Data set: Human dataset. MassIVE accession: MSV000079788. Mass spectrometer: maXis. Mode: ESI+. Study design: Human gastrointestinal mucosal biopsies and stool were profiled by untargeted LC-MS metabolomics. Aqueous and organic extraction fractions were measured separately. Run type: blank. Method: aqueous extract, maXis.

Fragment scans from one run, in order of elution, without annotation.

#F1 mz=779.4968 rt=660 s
(779.501, 100)
(777.518, 13)
(777.151, 4)
(776.472, 11)
(776.132, 4)
(746.324, 3)
(737.116, 4)
(722.451, 3)
(705.545, 3)
(447.230, 4)
(431.242, 3)
(331.193, 4)
(317.173, 3)
(287.134, 3)
(257.234, 5)
(249.154, 3)
(243.163, 3)
(215.188, 4)
(207.782, 3)
(207.081, 3)
(199.197, 7)
(199.089, 3)
(191.018, 3)
(178.101, 3)
(177.104, 10)
(144.068, 4)
(133.079, 6)
(117.090, 3)

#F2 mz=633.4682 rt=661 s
(633.470, 100)
(631.721, 7)
(631.507, 4)
(631.394, 3)
(630.786, 5)
(630.120, 7)
(621.449, 4)
(586.413, 4)
(535.372, 3)
(467.337, 4)
(403.259, 3)
(401.262, 4)
(317.211, 4)
(311.302, 3)
(279.218, 4)
(235.189, 3)
(228.181, 5)
(199.102, 7)
(177.120, 5)
(141.169, 4)
(133.093, 9)
(129.097, 4)
(124.087, 7)
(117.097, 4)

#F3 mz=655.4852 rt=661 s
(655.487, 100)
(653.947, 5)
(653.807, 6)
(653.496, 12)
(653.135, 4)
(652.812, 5)
(652.589, 5)
(635.111, 5)
(634.794, 4)
(505.352, 4)
(329.330, 4)
(315.190, 3)
(301.292, 3)
(271.176, 3)
(249.190, 3)
(243.246, 5)
(215.210, 4)
(205.153, 5)
(199.138, 4)
(177.120, 5)
(166.097, 6)
(141.172, 6)
(133.091, 9)

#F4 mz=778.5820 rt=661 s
(778.582, 100)
(776.886, 10)
(776.545, 15)
(776.216, 8)
(775.893, 4)
(775.588, 4)
(732.529, 4)
(721.857, 5)
(486.362, 4)
(476.309, 5)
(392.253, 4)
(375.257, 4)
(329.203, 7)
(289.183, 4)
(286.223, 5)
(265.199, 6)
(243.248, 5)
(235.191, 6)
(202.126, 4)
(188.120, 4)
(177.119, 4)
(175.140, 4)
(161.127, 4)
(155.114, 5)
(147.108, 4)
(142.174, 4)
(127.063, 4)
(117.097, 8)

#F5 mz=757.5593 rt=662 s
(757.559, 100)
(755.884, 5)
(755.583, 5)
(755.540, 6)
(736.197, 5)
(711.912, 3)
(668.795, 3)
(571.391, 3)
(453.376, 5)
(387.248, 3)
(376.227, 3)
(373.240, 3)
(359.778, 4)
(345.762, 4)
(285.297, 3)
(279.217, 3)
(257.262, 4)
(244.174, 3)
(221.150, 3)
(199.214, 4)
(199.102, 4)
(177.122, 4)
(164.099, 3)
(161.123, 3)
(147.111, 3)
(141.170, 5)
(117.097, 7)
(113.135, 3)

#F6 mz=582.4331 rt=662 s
(582.435, 100)
(580.752, 11)
(580.519, 4)
(580.420, 10)
(580.088, 5)
(579.512, 5)
(579.377, 4)
(478.825, 4)
(389.263, 4)
(373.242, 5)
(317.216, 5)
(246.160, 4)
(221.149, 5)
(199.218, 4)
(185.170, 5)
(177.123, 7)
(166.099, 7)
(142.173, 5)
(133.091, 4)
(117.099, 6)

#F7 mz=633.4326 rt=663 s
(633.434, 100)
(631.471, 6)
(631.411, 6)
(631.085, 5)
(630.428, 3)
(629.750, 3)
(621.421, 4)
(615.063, 3)
(609.397, 3)
(592.141, 2)
(591.381, 3)
(504.328, 3)
(471.314, 3)
(331.211, 3)
(308.211, 3)
(221.138, 4)
(213.105, 5)
(199.090, 3)
(191.125, 4)
(185.153, 4)
(177.113, 5)
(175.132, 6)
(161.113, 3)
(158.966, 3)
(133.085, 4)
(117.089, 3)
(103.076, 3)
(102.068, 3)

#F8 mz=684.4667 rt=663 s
(684.468, 100)
(682.799, 7)
(682.472, 12)
(682.135, 5)
(681.559, 2)
(681.481, 2)
(663.130, 2)
(640.096, 2)
(639.755, 4)
(639.423, 3)
(629.409, 3)
(606.373, 3)
(563.366, 3)
(529.372, 3)
(498.308, 3)
(389.248, 5)
(387.231, 2)
(372.241, 3)
(199.089, 3)
(185.153, 3)
(177.109, 4)
(175.132, 4)
(147.103, 3)
(146.100, 3)
(141.162, 4)
(133.087, 4)
(117.092, 4)

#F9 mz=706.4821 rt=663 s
(706.484, 100)
(704.523, 9)
(704.109, 8)
(703.808, 6)
(703.528, 14)
(703.460, 11)
(703.122, 6)
(702.787, 6)
(685.340, 3)
(682.115, 3)
(663.451, 4)
(654.084, 5)
(649.904, 3)
(607.387, 3)
(587.410, 3)
(551.314, 3)
(431.257, 4)
(323.226, 4)
(199.201, 4)
(191.129, 3)
(177.111, 8)
(171.173, 3)
(166.091, 3)
(161.117, 3)
(147.099, 3)
(141.163, 5)
(133.085, 12)
(117.091, 5)

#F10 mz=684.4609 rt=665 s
(684.461, 100)
(682.781, 9)
(682.475, 10)
(682.116, 5)
(681.434, 3)
(680.461, 4)
(679.439, 3)
(663.765, 3)
(655.942, 3)
(640.072, 3)
(639.743, 4)
(639.400, 5)
(459.279, 3)
(433.241, 3)
(395.311, 3)
(375.195, 4)
(357.220, 4)
(323.729, 3)
(315.168, 3)
(272.696, 3)
(219.155, 3)
(207.013, 3)
(199.204, 4)
(177.110, 3)
(151.082, 4)
(144.072, 3)
(133.085, 5)
(117.091, 5)

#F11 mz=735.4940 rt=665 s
(735.494, 100)
(733.624, 4)
(733.516, 5)
(733.474, 7)
(733.140, 5)
(732.798, 15)
(732.468, 20)
(732.135, 14)
(731.970, 4)
(717.451, 4)
(691.780, 3)
(688.103, 3)
(682.770, 4)
(655.952, 3)
(655.458, 5)
(389.205, 5)
(345.216, 3)
(294.205, 4)
(243.803, 3)
(235.050, 3)
(233.172, 3)
(230.213, 3)
(175.129, 4)
(173.071, 5)
(141.162, 4)
(133.081, 4)
(117.089, 6)
(103.075, 4)

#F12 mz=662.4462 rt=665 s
(662.446, 100)
(660.495, 8)
(659.746, 3)
(659.494, 13)
(640.073, 4)
(639.741, 5)
(639.406, 3)
(495.254, 4)
(431.252, 3)
(345.214, 3)
(331.202, 3)
(287.160, 3)
(272.191, 3)
(259.222, 3)
(239.136, 3)
(233.171, 3)
(221.135, 3)
(207.014, 3)
(199.087, 4)
(177.109, 3)
(171.171, 3)
(167.114, 2)
(161.114, 3)
(155.099, 3)
(144.076, 3)
(133.082, 5)
(117.090, 3)

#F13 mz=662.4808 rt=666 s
(662.484, 100)
(660.955, 3)
(660.535, 9)
(659.530, 8)
(659.125, 3)
(658.792, 3)
(658.467, 3)
(640.106, 3)
(639.788, 3)
(639.461, 5)
(627.930, 3)
(619.431, 3)
(605.421, 3)
(563.398, 3)
(552.363, 4)
(525.852, 3)
(511.411, 3)
(361.229, 3)
(331.222, 3)
(309.289, 3)
(227.190, 3)
(215.210, 3)
(200.216, 4)
(147.107, 3)
(141.166, 8)
(133.091, 3)
(124.087, 3)
(101.063, 4)

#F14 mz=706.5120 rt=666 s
(706.511, 100)
(704.559, 11)
(704.151, 4)
(703.555, 17)
(703.491, 24)
(703.158, 10)
(702.817, 5)
(688.150, 3)
(682.142, 3)
(663.470, 4)
(551.346, 3)
(535.329, 4)
(495.281, 5)
(433.253, 4)
(387.256, 4)
(323.236, 4)
(232.139, 4)
(221.177, 3)
(213.116, 3)
(199.212, 5)
(188.104, 4)
(180.111, 4)
(177.118, 4)
(144.081, 6)
(141.167, 3)
(133.089, 7)
(117.096, 4)
(101.063, 3)

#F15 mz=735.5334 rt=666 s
(735.533, 100)
(733.562, 10)
(733.179, 5)
(732.844, 8)
(732.508, 23)
(732.180, 7)
(688.462, 4)
(688.154, 4)
(662.970, 4)
(626.432, 3)
(389.276, 3)
(375.243, 3)
(345.236, 4)
(331.224, 5)
(330.255, 4)
(309.727, 4)
(257.262, 3)
(250.197, 3)
(247.057, 3)
(233.177, 3)
(219.170, 3)
(199.209, 3)
(191.137, 4)
(177.118, 7)
(175.138, 5)
(171.177, 4)
(165.104, 4)
(117.097, 5)

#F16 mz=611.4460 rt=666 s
(611.447, 100)
(609.766, 13)
(609.537, 7)
(609.434, 17)
(609.112, 5)
(590.759, 4)
(590.742, 3)
(565.359, 3)
(403.245, 3)
(283.274, 3)
(257.254, 5)
(224.148, 4)
(219.176, 5)
(177.123, 4)
(144.086, 4)
(141.170, 5)
(133.091, 4)
(117.095, 3)

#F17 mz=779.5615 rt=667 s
(779.562, 100)
(777.591, 7)
(754.500, 5)
(732.180, 6)
(719.490, 4)
(713.525, 6)
(614.499, 4)
(505.327, 4)
(453.382, 5)
(396.325, 4)
(395.322, 5)
(389.327, 4)
(360.259, 4)
(316.239, 4)
(309.234, 4)
(301.275, 4)
(264.209, 5)
(250.193, 5)
(213.115, 5)
(199.212, 8)
(199.102, 5)
(187.142, 5)
(177.119, 4)
(165.109, 4)
(142.175, 6)
(141.169, 7)
(133.091, 4)
(117.097, 5)

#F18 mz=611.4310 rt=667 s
(611.430, 100)
(609.754, 28)
(609.519, 5)
(609.420, 19)
(608.523, 9)
(591.055, 6)
(586.356, 6)
(533.346, 6)
(367.258, 4)
(307.104, 4)
(257.192, 4)
(255.157, 5)
(249.067, 6)
(207.127, 4)
(191.130, 4)
(174.076, 5)
(133.085, 10)
(131.075, 4)
(117.093, 6)

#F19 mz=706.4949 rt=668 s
(706.494, 100)
(704.546, 11)
(704.150, 7)
(703.798, 14)
(703.541, 39)
(703.475, 17)
(703.133, 5)
(702.800, 13)
(687.456, 4)
(683.118, 6)
(663.451, 5)
(551.336, 4)
(505.750, 4)
(463.254, 4)
(331.215, 6)
(303.179, 4)
(279.217, 4)
(243.233, 4)
(209.046, 6)
(191.126, 6)
(177.112, 7)
(172.114, 5)
(161.046, 4)
(157.163, 5)
(145.124, 4)
(141.165, 7)
(133.084, 4)
(117.094, 7)

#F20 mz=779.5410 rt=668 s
(779.541, 100)
(777.561, 9)
(776.574, 4)
(736.827, 3)
(726.811, 3)
(713.992, 5)
(713.501, 6)
(565.324, 3)
(533.348, 3)
(527.398, 4)
(431.264, 3)
(425.388, 3)
(359.205, 4)
(332.208, 4)
(330.196, 3)
(317.198, 6)
(308.227, 3)
(294.715, 4)
(279.210, 5)
(250.180, 3)
(235.181, 5)
(228.171, 5)
(191.129, 4)
(177.113, 5)
(141.165, 3)
(133.085, 5)
(117.091, 4)
(109.079, 3)

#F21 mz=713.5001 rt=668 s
(713.498, 100)
(711.812, 3)
(711.523, 6)
(688.450, 7)
(684.486, 3)
(683.490, 3)
(679.503, 3)
(679.209, 3)
(633.412, 3)
(568.384, 3)
(506.340, 3)
(401.245, 3)
(375.201, 3)
(373.237, 3)
(329.200, 3)
(318.210, 3)
(315.726, 4)
(308.227, 3)
(307.097, 3)
(249.055, 3)
(247.050, 3)
(229.217, 3)
(205.151, 4)
(199.216, 3)
(177.112, 4)
(144.076, 4)
(141.165, 4)
(133.086, 6)

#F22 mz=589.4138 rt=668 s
(589.416, 100)
(587.459, 10)
(505.660, 4)
(503.316, 6)
(474.669, 5)
(470.762, 4)
(466.317, 5)
(465.206, 4)
(313.198, 5)
(286.720, 5)
(249.168, 6)
(249.062, 6)
(243.239, 6)
(235.791, 5)
(220.907, 4)
(215.200, 7)
(210.085, 7)
(199.210, 7)
(190.074, 4)
(185.153, 5)
(177.112, 6)
(159.119, 4)
(158.093, 4)
(147.104, 4)
(141.162, 7)
(133.089, 7)

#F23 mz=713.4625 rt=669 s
(713.461, 100)
(711.926, 4)
(711.803, 3)
(711.476, 8)
(711.433, 4)
(697.897, 3)
(692.768, 3)
(688.760, 4)
(688.088, 5)
(679.432, 3)
(668.738, 4)
(617.686, 3)
(607.878, 3)
(308.210, 4)
(305.074, 3)
(249.032, 4)
(243.170, 3)
(211.765, 3)
(211.088, 3)
(187.102, 3)
(179.109, 3)
(178.109, 3)
(141.156, 3)
(133.084, 3)
(124.077, 3)
(117.086, 4)

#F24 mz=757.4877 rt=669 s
(757.488, 100)
(755.874, 3)
(755.797, 8)
(755.469, 13)
(755.143, 4)
(754.472, 4)
(731.800, 4)
(702.742, 3)
(632.414, 3)
(569.518, 4)
(489.273, 4)
(453.330, 4)
(387.216, 4)
(359.192, 3)
(353.254, 4)
(287.702, 3)
(258.237, 4)
(255.225, 3)
(250.171, 5)
(199.200, 4)
(199.087, 5)
(177.100, 4)
(172.105, 3)
(171.204, 4)
(147.096, 3)
(141.157, 8)
(133.082, 4)
(117.086, 5)

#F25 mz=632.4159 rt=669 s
(632.418, 100)
(630.403, 7)
(629.732, 5)
(629.463, 5)
(629.054, 5)
(628.885, 5)
(610.365, 4)
(610.034, 5)
(590.693, 6)
(579.353, 4)
(564.656, 4)
(541.824, 5)
(417.222, 5)
(345.201, 5)
(329.179, 6)
(275.154, 4)
(264.181, 6)
(257.232, 4)
(247.042, 5)
(234.145, 5)
(191.119, 7)
(177.105, 8)
(175.126, 4)
(161.105, 4)
(141.155, 5)
(133.079, 11)
(122.062, 4)
(117.090, 4)

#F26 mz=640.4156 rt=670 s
(640.415, 100)
(638.907, 5)
(638.721, 6)
(638.406, 12)
(637.509, 4)
(621.379, 7)
(563.349, 4)
(387.210, 4)
(331.201, 6)
(283.250, 6)
(251.025, 5)
(215.186, 4)
(199.086, 6)
(196.776, 4)
(188.090, 6)
(185.146, 5)
(177.103, 5)
(157.115, 4)
(148.989, 4)
(133.080, 7)

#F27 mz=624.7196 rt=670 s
(623.004, 21)
(622.002, 100)
(557.992, 4)
(539.982, 14)
(477.967, 6)

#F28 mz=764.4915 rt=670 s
(764.493, 100)
(762.541, 5)
(761.541, 13)
(761.153, 4)
(735.474, 4)
(706.836, 4)
(662.422, 5)
(635.698, 4)
(560.361, 4)
(497.814, 4)
(431.238, 4)
(387.229, 4)
(375.212, 4)
(345.870, 4)
(235.169, 5)
(235.040, 5)
(215.189, 7)
(205.140, 4)
(199.195, 4)
(199.087, 4)
(184.067, 4)
(177.104, 4)
(171.165, 5)
(141.157, 9)
(133.079, 9)
(117.083, 5)
(111.112, 5)
(102.062, 5)

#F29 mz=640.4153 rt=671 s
(640.415, 100)
(638.743, 13)
(638.521, 5)
(638.405, 7)
(621.392, 8)
(595.713, 8)
(591.374, 5)
(519.289, 6)
(503.304, 5)
(499.325, 6)
(495.316, 5)
(465.784, 5)
(395.310, 5)
(389.229, 7)
(305.079, 6)
(303.161, 6)
(284.253, 6)
(283.252, 6)
(247.041, 5)
(235.172, 8)
(205.133, 9)
(202.777, 5)
(191.116, 5)
(185.182, 5)
(141.153, 10)
(133.078, 8)

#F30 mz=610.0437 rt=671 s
(610.044, 100)
(605.700, 11)
(585.366, 13)
(563.346, 12)
(554.842, 11)
(417.229, 10)
(389.304, 10)
(389.231, 12)
(343.194, 12)
(308.712, 12)
(283.251, 13)
(243.111, 13)
(204.078, 12)
(199.198, 19)
(177.104, 12)
(175.123, 12)
(161.110, 12)
(144.069, 19)
(141.159, 18)
(118.087, 12)

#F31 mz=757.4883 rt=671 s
(757.487, 100)
(755.797, 8)
(755.483, 10)
(751.270, 5)
(749.463, 5)
(736.796, 7)
(715.694, 5)
(691.949, 4)
(691.443, 6)
(590.349, 8)
(579.306, 5)
(431.257, 5)
(345.215, 6)
(317.175, 5)
(315.165, 4)
(303.160, 5)
(287.241, 5)
(273.226, 6)
(235.170, 7)
(235.144, 5)
(199.195, 5)
(199.086, 4)
(194.770, 4)
(178.107, 5)
(177.106, 6)
(141.158, 12)
(133.077, 7)
(117.088, 6)

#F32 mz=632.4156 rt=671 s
(632.419, 100)
(630.475, 11)
(630.051, 9)
(629.727, 12)
(629.458, 9)
(629.393, 9)
(610.043, 8)
(585.397, 8)
(565.990, 8)
(389.230, 11)
(388.216, 9)
(383.260, 8)
(375.941, 8)
(359.193, 8)
(349.108, 9)
(272.185, 8)
(257.180, 12)
(221.151, 13)
(214.132, 8)
(203.012, 8)
(191.122, 16)
(190.991, 9)
(177.103, 8)
(175.125, 8)
(141.163, 9)
(133.081, 12)
(133.044, 8)
(117.089, 8)

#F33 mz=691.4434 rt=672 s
(691.444, 100)
(689.497, 4)
(689.433, 4)
(689.086, 4)
(688.752, 7)
(688.427, 12)
(688.100, 7)
(660.875, 4)
(659.636, 6)
(644.413, 5)
(621.392, 6)
(592.865, 4)
(559.446, 4)
(541.320, 4)
(463.225, 4)
(461.246, 4)
(329.174, 4)
(307.083, 5)
(287.184, 7)
(228.154, 5)
(227.117, 4)
(221.156, 4)
(199.192, 4)
(199.088, 6)
(177.101, 7)
(166.082, 5)
(145.083, 6)
(133.076, 4)

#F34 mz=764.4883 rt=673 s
(764.490, 100)
(762.528, 15)
(761.542, 6)
(756.978, 4)
(722.110, 6)
(717.115, 5)
(707.414, 4)
(679.282, 6)
(636.296, 4)
(470.699, 4)
(461.243, 5)
(395.300, 4)
(309.204, 5)
(286.198, 4)
(228.159, 5)
(228.091, 4)
(213.100, 6)
(195.099, 4)
(188.095, 4)
(177.101, 12)
(171.160, 4)
(168.104, 4)
(161.111, 5)
(153.055, 4)
(146.089, 4)
(141.156, 6)
(133.079, 10)
(108.082, 5)

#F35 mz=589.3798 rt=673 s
(589.382, 100)
(587.409, 6)
(586.691, 5)
(545.871, 5)
(445.267, 5)
(380.725, 7)
(313.179, 7)
(305.092, 6)
(293.184, 5)
(243.165, 6)
(219.024, 5)
(217.008, 5)
(214.142, 6)
(210.080, 6)
(203.078, 6)
(201.069, 6)
(197.782, 6)
(197.062, 9)
(184.103, 5)
(182.105, 7)
(177.105, 16)
(173.088, 5)
(169.079, 5)
(166.056, 6)
(134.081, 5)
(133.081, 7)
(115.075, 6)
(102.062, 11)

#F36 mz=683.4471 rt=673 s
(683.446, 100)
(679.427, 6)
(658.726, 10)
(613.348, 5)
(597.088, 5)
(589.375, 5)
(578.343, 5)
(565.646, 5)
(489.281, 6)
(447.716, 5)
(419.145, 5)
(403.208, 5)
(317.190, 5)
(257.182, 6)
(250.172, 8)
(247.052, 8)
(236.156, 5)
(235.164, 5)
(228.157, 7)
(221.124, 5)
(210.103, 5)
(193.107, 5)
(188.100, 5)
(181.055, 5)
(171.163, 5)
(141.155, 10)
(117.085, 7)
(109.097, 5)

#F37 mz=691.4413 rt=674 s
(691.440, 100)
(689.496, 5)
(689.423, 5)
(689.196, 5)
(688.413, 6)
(688.092, 5)
(644.388, 7)
(644.061, 5)
(603.409, 5)
(563.351, 6)
(518.307, 5)
(453.325, 5)
(401.232, 5)
(387.222, 5)
(361.203, 5)
(317.175, 5)
(315.269, 5)
(301.198, 6)
(283.246, 5)
(233.167, 5)
(227.113, 6)
(223.135, 5)
(221.154, 5)
(191.119, 6)
(178.105, 5)
(177.101, 12)
(175.118, 5)
(117.086, 9)

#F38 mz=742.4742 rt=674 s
(742.475, 100)
(740.788, 18)
(740.711, 4)
(740.485, 6)
(740.420, 5)
(723.105, 6)
(660.600, 5)
(633.420, 4)
(435.286, 5)
(431.242, 5)
(309.217, 4)
(283.129, 4)
(257.231, 6)
(249.037, 5)
(237.122, 4)
(233.160, 5)
(228.163, 4)
(220.149, 5)
(205.138, 5)
(200.120, 5)
(199.195, 9)
(188.092, 4)
(177.104, 9)
(171.049, 4)
(141.155, 9)
(136.054, 5)
(117.085, 7)
(113.126, 4)

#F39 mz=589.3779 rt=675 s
(589.380, 100)
(587.402, 10)
(586.027, 10)
(568.864, 12)
(565.297, 12)
(489.276, 9)
(479.719, 9)
(474.283, 9)
(458.296, 9)
(439.826, 10)
(436.282, 9)
(431.240, 10)
(418.225, 9)
(334.142, 13)
(285.159, 10)
(272.124, 9)
(247.046, 11)
(233.180, 10)
(219.015, 10)
(217.081, 9)
(205.074, 11)
(204.997, 9)
(189.066, 9)
(179.014, 9)
(158.000, 10)
(133.078, 13)
(117.087, 15)
(113.012, 9)

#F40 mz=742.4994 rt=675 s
(742.499, 100)
(740.808, 7)
(740.485, 6)
(740.233, 4)
(740.145, 4)
(698.450, 4)
(423.238, 4)
(419.240, 5)
(401.241, 4)
(387.233, 5)
(361.190, 4)
(329.182, 8)
(317.198, 5)
(308.218, 5)
(257.185, 7)
(243.178, 4)
(228.163, 4)
(219.155, 4)
(215.192, 7)
(203.125, 4)
(199.203, 7)
(199.091, 4)
(191.018, 6)
(182.113, 4)
(175.129, 11)
(133.084, 6)
(118.091, 5)
(117.091, 9)

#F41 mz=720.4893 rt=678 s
(720.495, 100)
(718.541, 8)
(684.497, 7)
(554.885, 8)
(453.342, 9)
(445.277, 7)
(388.181, 6)
(387.236, 9)
(374.906, 6)
(317.191, 8)
(315.229, 7)
(300.732, 7)
(257.243, 9)
(246.891, 7)
(238.048, 7)
(233.169, 7)
(203.081, 6)
(177.107, 14)
(173.096, 7)
(166.086, 7)
(165.101, 7)
(158.961, 10)
(147.105, 9)
(139.034, 6)
(133.084, 13)
(113.131, 7)
(103.077, 7)
(102.068, 8)

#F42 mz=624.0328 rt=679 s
(622.029, 100)
(558.016, 4)
(540.006, 12)
(477.989, 5)

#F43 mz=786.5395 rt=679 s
(786.537, 100)
(724.270, 9)
(532.338, 10)
(516.850, 10)
(466.307, 9)
(463.684, 9)
(433.249, 10)
(352.269, 10)
(331.729, 9)
(330.239, 9)
(279.204, 9)
(272.196, 13)
(264.203, 9)
(262.128, 9)
(230.149, 9)
(228.181, 10)
(215.196, 10)
(199.092, 9)
(182.057, 10)
(166.087, 9)
(162.113, 11)
(155.101, 11)
(146.091, 9)
(133.086, 13)
(125.134, 10)
(117.092, 9)
(101.095, 10)
(101.061, 9)

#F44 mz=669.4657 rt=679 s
(669.462, 100)
(667.780, 9)
(624.030, 19)
(622.028, 90)
(604.450, 8)
(547.344, 9)
(524.880, 9)
(503.319, 11)
(501.141, 9)
(475.339, 8)
(431.258, 14)
(417.251, 8)
(389.309, 10)
(361.211, 10)
(352.256, 14)
(291.845, 8)
(283.263, 15)
(276.804, 9)
(211.971, 8)
(201.796, 8)
(199.100, 10)
(182.780, 11)
(178.997, 12)
(177.108, 11)
(172.019, 12)
(165.944, 8)
(147.102, 11)
(133.085, 11)

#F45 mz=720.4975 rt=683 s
(720.498, 100)
(696.750, 12)
(607.410, 12)
(605.960, 13)
(601.379, 12)
(540.177, 11)
(524.939, 12)
(517.695, 11)
(515.554, 12)
(481.303, 13)
(459.298, 12)
(440.799, 11)
(378.748, 12)
(375.706, 11)
(345.212, 15)
(317.185, 11)
(315.284, 14)
(309.215, 12)
(265.194, 12)
(235.172, 12)
(217.798, 12)
(203.077, 11)
(199.204, 28)
(177.111, 22)
(146.108, 11)
(144.077, 12)
(141.165, 11)
(133.087, 19)

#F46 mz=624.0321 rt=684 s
(622.029, 100)
(558.015, 6)
(540.005, 15)
(477.987, 7)

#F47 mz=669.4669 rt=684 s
(669.462, 47)
(623.032, 31)
(622.026, 100)
(611.443, 10)
(609.342, 8)
(599.898, 10)
(558.020, 9)
(540.001, 18)
(530.757, 10)
(479.761, 10)
(458.023, 8)
(417.244, 12)
(415.989, 8)
(333.959, 8)
(316.231, 8)
(300.679, 8)
(285.899, 8)
(283.269, 8)
(261.150, 8)
(256.017, 8)
(235.175, 9)
(221.134, 15)
(189.018, 8)
(173.068, 8)
(153.053, 9)
(133.086, 25)
(129.029, 8)
(111.071, 8)

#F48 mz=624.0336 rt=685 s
(622.029, 100)
(558.016, 4)
(540.005, 13)
(477.989, 5)
(393.969, 4)

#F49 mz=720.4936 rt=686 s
(720.497, 100)
(651.717, 13)
(640.345, 13)
(445.270, 16)
(398.255, 13)
(375.225, 17)
(363.910, 14)
(324.259, 14)
(319.204, 19)
(317.299, 14)
(276.156, 14)
(271.122, 19)
(257.241, 16)
(232.776, 14)
(224.282, 14)
(223.167, 15)
(217.128, 23)
(210.114, 13)
(210.076, 13)
(207.131, 15)
(197.116, 15)
(195.108, 14)
(193.107, 14)
(190.127, 16)
(177.110, 24)
(171.105, 16)
(158.962, 13)
(133.086, 23)

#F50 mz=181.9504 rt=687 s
(180.081, 9)
(177.860, 8)
(163.060, 7)
(159.928, 9)
(157.986, 7)
(143.916, 8)
(141.958, 15)
(141.921, 14)
(140.962, 14)
(139.925, 10)
(128.938, 18)
(128.871, 8)
(126.971, 8)
(118.943, 40)
(117.943, 7)
(116.969, 11)
(113.964, 21)
(107.075, 11)
(106.061, 9)
(100.929, 9)
(99.936, 11)
(98.960, 8)
(98.934, 7)
(98.914, 9)
(98.894, 8)
(97.968, 100)
(96.938, 11)
(95.969, 9)

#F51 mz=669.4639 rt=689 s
(669.462, 21)
(624.041, 5)
(623.030, 14)
(622.152, 4)
(622.028, 100)
(590.133, 5)
(540.006, 13)
(493.808, 4)
(476.000, 4)
(408.788, 5)
(339.218, 4)
(333.970, 5)
(320.892, 5)
(319.303, 4)
(304.157, 4)
(290.922, 5)
(283.170, 4)
(279.712, 4)
(247.062, 6)
(235.157, 4)
(221.800, 6)
(199.204, 7)
(169.170, 5)
(168.055, 5)
(166.087, 4)
(158.982, 5)
(144.077, 4)
(142.073, 4)
